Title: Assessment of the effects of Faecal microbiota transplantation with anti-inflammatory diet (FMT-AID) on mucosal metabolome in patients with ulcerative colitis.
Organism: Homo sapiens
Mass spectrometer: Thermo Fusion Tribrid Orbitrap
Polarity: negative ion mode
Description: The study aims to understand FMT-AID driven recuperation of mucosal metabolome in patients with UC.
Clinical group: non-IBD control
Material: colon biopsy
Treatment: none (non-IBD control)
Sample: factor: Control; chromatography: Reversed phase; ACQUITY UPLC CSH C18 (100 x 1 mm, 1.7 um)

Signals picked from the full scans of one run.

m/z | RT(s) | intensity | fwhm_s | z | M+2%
155.866 | 550 | 6.4e4 | 31 | - | -
221.987 | 550 | 6.1e4 | 73 | - | -
401.089 | 550 | 6.1e4 | 7 | - | -
235.098 | 550 | 3.4e4 | 7 | - | -
187.942 | 550 | 2.9e4 | 308 | - | -
272.151 | 550 | 2.5e4 | 12 | - | -
208.062 | 550 | 2.4e4 | 10 | - | -
381.191 | 550 | 2.3e4 | 10 | - | -
640.292 | 550 | 2.2e4 | 10 | - | -
225.033 | 550 | 1.8e4 | 12 | - | -
173.118 | 552 | 1.3e5 | 9 | - | -
271.156 | 552 | 9.8e4 | 7 | - | -
119.908 | 552 | 8.2e4 | 24 | - | -
257.820 | 552 | 7.1e4 | 51 | - | -
255.823 | 552 | 6.8e4 | 45 | - | -
325.167 | 552 | 5.7e4 | 17 | - | -
145.924 | 552 | 5.1e4 | 150 | - | -
255.073 | 552 | 3.7e4 | 7 | - | -
267.088 | 552 | 3.3e4 | 12 | - | -
165.894 | 552 | 2.9e4 | 17 | - | -
373.260 | 552 | 2.4e4 | 16 | - | -
396.892 | 552 | 2.4e4 | 78 | - | -
121.905 | 552 | 2.3e4 | 17 | - | -
269.838 | 552 | 2.3e4 | 35 | - | -
413.256 | 552 | 2.1e4 | 31 | - | -
259.817 | 552 | 2.0e4 | 54 | - | -
329.198 | 552 | 1.5e4 | 12 | - | -
349.203 | 554 | 1.3e5 | 10 | - | -
225.150 | 554 | 1.2e5 | 5 | - | -
316.948 | 554 | 9.3e4 | 222 | - | -
199.134 | 554 | 8.1e4 | 9 | - | -
316.214 | 554 | 7.5e4 | 9 | - | -
211.134 | 554 | 6.4e4 | 9 | - | -
197.963 | 554 | 5.3e4 | 14 | - | -
394.892 | 554 | 4.9e4 | 234 | - | -
306.060 | 554 | 4.9e4 | 12 | - | -
439.232 | 554 | 4.1e4 | 7 | - | -
294.954 | 554 | 4.1e4 | 12 | - | -
315.218 | 554 | 3.9e4 | 9 | - | -
417.190 | 554 | 3.7e4 | 7 | - | -
241.106 | 554 | 2.7e4 | 9 | - | -
362.942 | 554 | 2.2e4 | 40 | - | -
259.192 | 554 | 2.2e4 | 12 | - | -
150.002 | 554 | 1.7e4 | 16 | - | -
243.161 | 554 | 1.3e4 | 35 | - | -
129.976 | 556 | 2.6e5 | 16 | - | -
248.961 | 556 | 2.4e5 | 214 | - | -
289.070 | 556 | 1.6e5 | 9 | - | -
226.966 | 556 | 1.4e5 | 12 | - | -
197.043 | 556 | 1.3e5 | 10 | - | -
214.034 | 556 | 1.1e5 | 10 | - | -
241.145 | 556 | 1.1e5 | 10 | - | -
157.012 | 556 | 1.0e5 | 10 | - | -
415.271 | 556 | 7.8e4 | 7 | - | -
327.182 | 556 | 6.3e4 | 7 | - | -
174.002 | 556 | 6.2e4 | 10 | - | -
197.021 | 556 | 6.1e4 | 12 | - | -
327.136 | 556 | 2.8e4 | 10 | - | -
297.171 | 556 | 2.1e4 | 40 | - | -
162.020 | 556 | 2.0e4 | 94 | - | -
211.036 | 556 | 1.9e4 | 10 | - | -
118.030 | 556 | 1.7e4 | 33 | - | -
251.129 | 557 | 2.8e5 | 9 | 1 | -
193.992 | 557 | 2.7e5 | 44 | 1 | -
435.201 | 557 | 2.0e5 | 7 | - | -
249.114 | 557 | 1.7e5 | 9 | - | -
169.087 | 557 | 1.3e5 | 16 | - | -
421.222 | 557 | 9.5e4 | 7 | - | -
181.072 | 557 | 9.4e4 | 280 | - | -
431.230 | 557 | 8.7e4 | 10 | - | -
399.204 | 557 | 8.4e4 | 7 | - | -
327.219 | 557 | 8.3e4 | 14 | 1 | -
221.119 | 557 | 4.3e4 | 10 | - | -
454.207 | 557 | 3.8e4 | 10 | - | -
259.156 | 557 | 2.1e4 | 38 | - | -
166.015 | 557 | 1.9e4 | 21 | - | -
272.187 | 559 | 1.9e5 | 7 | 1 | -
405.206 | 559 | 1.6e5 | 16 | 1 | -
430.209 | 559 | 1.0e5 | 7 | - | -
403.190 | 559 | 6.7e4 | 7 | - | -
294.185 | 559 | 6.5e4 | 5 | - | -
279.124 | 559 | 3.1e4 | 7 | - | -
411.240 | 559 | 3.0e4 | 17 | - | -
180.900 | 561 | 2.7e5 | 7 | - | -
128.878 | 561 | 2.5e5 | 7 | - | -
286.203 | 561 | 2.3e5 | 7 | - | -
187.861 | 561 | 2.3e5 | 7 | - | -
189.858 | 561 | 1.5e5 | 7 | - | -
136.910 | 561 | 1.4e5 | 10 | - | -
173.894 | 561 | 1.3e5 | 7 | - | -
432.225 | 561 | 1.2e5 | 12 | 1 | -
158.847 | 561 | 1.0e5 | 7 | - | -
182.897 | 561 | 9.3e4 | 7 | - | -
175.891 | 561 | 7.6e4 | 7 | - | -
141.868 | 561 | 7.6e4 | 7 | - | -
632.175 | 561 | 7.1e4 | 7 | 1 | -
399.240 | 561 | 5.5e4 | 7 | - | -
205.840 | 561 | 5.3e4 | 10 | - | -
197.890 | 561 | 5.3e4 | 14 | - | -
207.837 | 561 | 5.3e4 | 10 | - | -
469.155 | 561 | 5.2e4 | 16 | - | -
174.865 | 561 | 5.2e4 | 7 | - | -
122.894 | 561 | 4.9e4 | 9 | - | -
166.833 | 561 | 4.7e4 | 9 | - | -
138.907 | 561 | 4.6e4 | 10 | - | -
143.865 | 561 | 4.2e4 | 9 | - | -
136.863 | 561 | 3.6e4 | 24 | - | -
161.843 | 561 | 3.3e4 | 5 | - | -
301.166 | 561 | 2.0e4 | 12 | - | -
251.977 | 561 | 2.0e4 | 21 | - | -
273.171 | 561 | 1.8e4 | 42 | - | -
133.014 | 561 | 1.5e4 | 35 | - | -
646.191 | 563 | 2.9e5 | 9 | 1 | 6
658.175 | 563 | 9.4e4 | 9 | 1 | -
397.222 | 563 | 9.0e4 | 11 | 1 | -
682.152 | 563 | 7.6e4 | 9 | 1 | -
650.141 | 563 | 5.7e4 | 9 | 1 | -
177.092 | 563 | 4.9e4 | 9 | - | -
73.352 | 563 | 4.9e4 | 7 | - | -
179.108 | 563 | 4.9e4 | 7 | - | -
307.081 | 563 | 4.9e4 | 7 | - | -
365.211 | 563 | 4.7e4 | 12 | - | -
392.230 | 563 | 4.3e4 | 7 | - | -
728.158 | 563 | 4.1e4 | 11 | 1 | -
409.224 | 563 | 2.8e4 | 7 | - | -
157.863 | 563 | 1.8e4 | 19 | - | -
285.171 | 563 | 1.4e4 | 40 | - | -
197.808 | 564 | 2.7e5 | 24 | - | -
315.197 | 564 | 2.5e5 | 7 | - | -
195.811 | 564 | 2.1e5 | 23 | - | -
199.805 | 564 | 1.3e5 | 24 | - | -
233.119 | 564 | 1.2e5 | 9 | - | -
524.245 | 564 | 5.1e4 | 9 | - | -
209.082 | 564 | 5.0e4 | 9 | - | -
837.396 | 564 | 4.8e4 | 9 | - | -
473.240 | 564 | 3.5e4 | 12 | - | -
238.073 | 564 | 3.5e4 | 12 | - | -
201.802 | 564 | 2.6e4 | 24 | - | -
271.835 | 564 | 2.3e4 | 37 | - | -
245.176 | 564 | 1.3e4 | 11 | - | -
173.118 | 566 | 2.8e5 | 9 | - | -
421.222 | 566 | 2.2e5 | 5 | - | -
195.103 | 566 | 2.1e5 | 12 | - | -
394.297 | 566 | 1.2e5 | 5 | - | -
416.230 | 566 | 6.4e4 | 7 | - | -
462.287 | 566 | 6.4e4 | 9 | - | -
357.063 | 566 | 3.9e4 | 16 | - | -
297.048 | 566 | 2.7e4 | 7 | - | -
355.250 | 568 | 1.0e5 | 5 | - | -
389.211 | 568 | 9.2e4 | 7 | - | -
223.134 | 568 | 7.5e4 | 12 | - | -
267.161 | 568 | 7.1e4 | 12 | - | -
239.060 | 568 | 6.8e4 | 11 | - | -
393.229 | 568 | 5.7e4 | 12 | - | -
407.203 | 568 | 4.3e4 | 16 | - | -
329.198 | 568 | 2.9e4 | 26 | - | -
427.188 | 568 | 2.4e4 | 21 | - | -
211.918 | 568 | 1.6e4 | 19 | - | -
419.222 | 568 | 1.5e4 | 12 | - | -
227.049 | 570 | 2.2e5 | 7 | - | -
420.234 | 570 | 1.8e5 | 9 | - | -
241.145 | 570 | 9.3e4 | 11 | - | -
173.468 | 570 | 6.1e4 | 19 | - | -
146.923 | 570 | 5.6e4 | 32 | - | -
451.233 | 570 | 5.5e4 | 18 | - | -
184.916 | 570 | 2.1e4 | 14 | - | -
116.931 | 570 | 2.0e4 | 21 | - | -
131.916 | 570 | 1.7e4 | 21 | - | -
492.182 | 571 | 1.9e5 | 7 | 1 | -
128.950 | 571 | 1.6e5 | 19 | - | -
504.310 | 571 | 1.5e5 | 7 | 1 | -
464.278 | 571 | 1.4e5 | 7 | - | -
191.108 | 571 | 1.2e5 | 7 | - | -
102.957 | 571 | 1.2e5 | 21 | - | -
105.063 | 571 | 9.8e4 | 7 | - | -
215.166 | 571 | 8.0e4 | 9 | - | -
504.204 | 571 | 7.4e4 | 9 | 1 | -
185.119 | 571 | 7.1e4 | 9 | - | -
499.262 | 571 | 6.1e4 | 7 | - | -
255.122 | 571 | 5.3e4 | 5 | - | -
105.064 | 571 | 5.1e4 | 7 | - | -
488.239 | 571 | 4.8e4 | 18 | - | -
269.140 | 571 | 4.7e4 | 26 | - | -
686.423 | 571 | 4.4e4 | 9 | - | -
197.910 | 571 | 4.3e4 | 9 | - | -
195.913 | 571 | 4.3e4 | 9 | - | -
104.954 | 571 | 3.5e4 | 23 | - | -
459.263 | 571 | 3.1e4 | 14 | - | -
126.905 | 571 | 2.8e4 | 63 | - | -
116.930 | 571 | 2.6e4 | 23 | - | -
164.927 | 571 | 2.4e4 | 11 | - | -
238.932 | 571 | 1.8e4 | 14 | - | -
299.920 | 571 | 1.6e4 | 12 | - | -
124.007 | 573 | 2.0e5 | 21 | - | -
420.229 | 573 | 1.0e5 | 7 | - | -
315.182 | 573 | 7.9e4 | 7 | - | -
163.077 | 573 | 2.5e4 | 11 | - | -
148.950 | 573 | 2.3e4 | 18 | - | -
130.947 | 573 | 2.1e4 | 14 | - | -
271.192 | 573 | 2.0e4 | 12 | - | -
